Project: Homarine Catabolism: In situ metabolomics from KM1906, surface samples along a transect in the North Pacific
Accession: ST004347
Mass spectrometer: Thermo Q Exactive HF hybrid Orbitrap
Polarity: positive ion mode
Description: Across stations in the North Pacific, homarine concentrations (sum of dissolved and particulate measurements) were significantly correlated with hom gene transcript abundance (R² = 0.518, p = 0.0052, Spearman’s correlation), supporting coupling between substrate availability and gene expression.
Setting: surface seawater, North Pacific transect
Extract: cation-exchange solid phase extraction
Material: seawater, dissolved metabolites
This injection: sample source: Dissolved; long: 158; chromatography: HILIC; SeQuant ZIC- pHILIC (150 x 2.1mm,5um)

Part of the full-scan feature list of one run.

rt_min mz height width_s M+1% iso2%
6.22 140.959 3.1e4 32 - -
6.22 230.175 1.8e4 19 - -
6.22 302.305 1.5e4 30 - -
6.24 475.297 1.6e4 64 - -
6.25 360.181 2.5e4 77 - -
6.25 246.243 1.6e4 26 - -
6.25 158.097 1.4e4 5 - -
6.27 193.134 2.7e4 52 - -
6.27 164.045 2.0e4 39 - -
6.27 142.004 1.5e4 17 - -
6.28 78.956 1.6e4 38 - -
6.30 188.128 2.1e4 67 - -
6.30 251.223 2.0e4 11 - -
6.31 182.103 1.5e4 28 - -
6.31 155.107 1.5e4 20 - -
6.38 264.160 2.2e4 48 - -
6.38 151.097 2.0e4 64 - -
6.38 194.997 1.7e4 20 - -
6.39 438.379 1.8e4 50 - -
6.39 287.952 1.7e4 35 - -
6.39 95.019 1.5e4 12 - -
6.41 244.264 2.3e4 82 - -
6.41 120.056 2.2e4 10 - -
6.41 316.285 1.7e4 62 - -
6.42 183.169 2.1e4 47 - -
6.42 198.128 2.1e4 53 - -
6.42 132.066 2.1e4 46 - -
6.42 180.102 1.7e4 47 - -
6.42 168.123 1.5e4 8 - -
6.44 226.180 5.3e4 97 - -
6.44 371.327 1.6e4 45 - -
6.44 98.061 1.5e4 13 - -
6.46 226.107 1.5e4 20 - -
6.46 166.975 1.5e4 45 - -
6.47 127.087 2.7e4 52 - -
6.47 366.373 1.4e4 4 - -
6.49 240.918 2.0e4 17 - -
6.49 128.071 1.9e4 56 - -
6.49 146.051 1.8e4 30 - -
6.49 140.082 1.6e4 22 - -
6.49 158.096 1.6e4 18 - -
6.50 206.140 4.1e4 46 - -
6.50 88.096 1.9e4 47 - -
6.50 142.004 1.5e4 31 - -
6.52 178.107 1.5e4 37 - -
6.53 125.090 4.8e4 49 - -
6.53 399.891 1.9e4 35 - -
6.53 304.248 1.5e4 26 - -
6.55 148.035 1.7e4 37 - -
6.55 416.374 1.7e4 29 - -
6.55 188.948 1.5e4 9 - -
6.56 160.097 1.7e4 39 - -
6.58 149.060 2.1e4 81 - -
6.58 230.916 1.8e4 9 - -
6.58 80.948 1.6e4 9 - -
6.58 319.055 1.6e4 8 - -
6.58 358.234 1.4e4 25 - -
6.60 225.033 7.6e4 25 - -
6.60 244.191 4.4e4 127 - -
6.60 146.081 2.3e4 46 - -
6.60 188.092 2.2e4 43 - -
6.60 316.188 1.9e4 13 - -
6.60 334.310 1.8e4 37 - -
6.60 124.039 1.7e4 12 - -
6.60 144.081 1.6e4 11 - -
6.60 552.871 1.5e4 26 - -
6.61 234.185 3.9e4 115 - -
6.61 184.038 1.7e4 20 - -
6.61 141.983 1.5e4 12 - -
6.63 148.039 3.8e4 31 - -
6.63 133.097 2.9e4 31 - -
6.63 234.918 2.1e4 28 - -
6.63 188.027 1.7e4 22 - -
6.63 143.082 1.7e4 20 - -
6.63 227.201 1.6e4 43 - -
6.64 137.046 7.5e4 31 - -
6.64 262.144 2.6e4 54 - -
6.64 141.066 2.3e4 40 - -
6.64 98.091 2.0e4 9 - -
6.64 340.348 1.9e4 41 - -
6.64 126.055 1.8e4 9 - -
6.66 188.032 4.5e4 30 - -
6.66 168.946 2.1e4 39 - -
6.68 256.166 3.6e4 33 - -
6.68 117.139 2.2e4 71 - -
6.68 256.059 2.0e4 34 - -
6.68 227.284 1.5e4 16 - -
6.68 397.916 1.4e4 8 - -
6.69 288.113 1.5e4 25 - -
6.69 272.150 1.5e4 13 - -
6.71 211.108 6.9e4 37 - -
6.71 107.086 1.9e4 14 - -
6.71 300.885 1.6e4 23 - -
6.72 144.102 3.5e4 32 - -
6.72 306.181 1.6e4 37 - -
6.72 366.373 1.5e4 13 - -
6.74 82.066 1.6e4 9 - -
6.74 157.170 1.5e4 46 - -
6.79 198.076 1.6e4 6 - -
6.79 278.203 1.5e4 13 - -
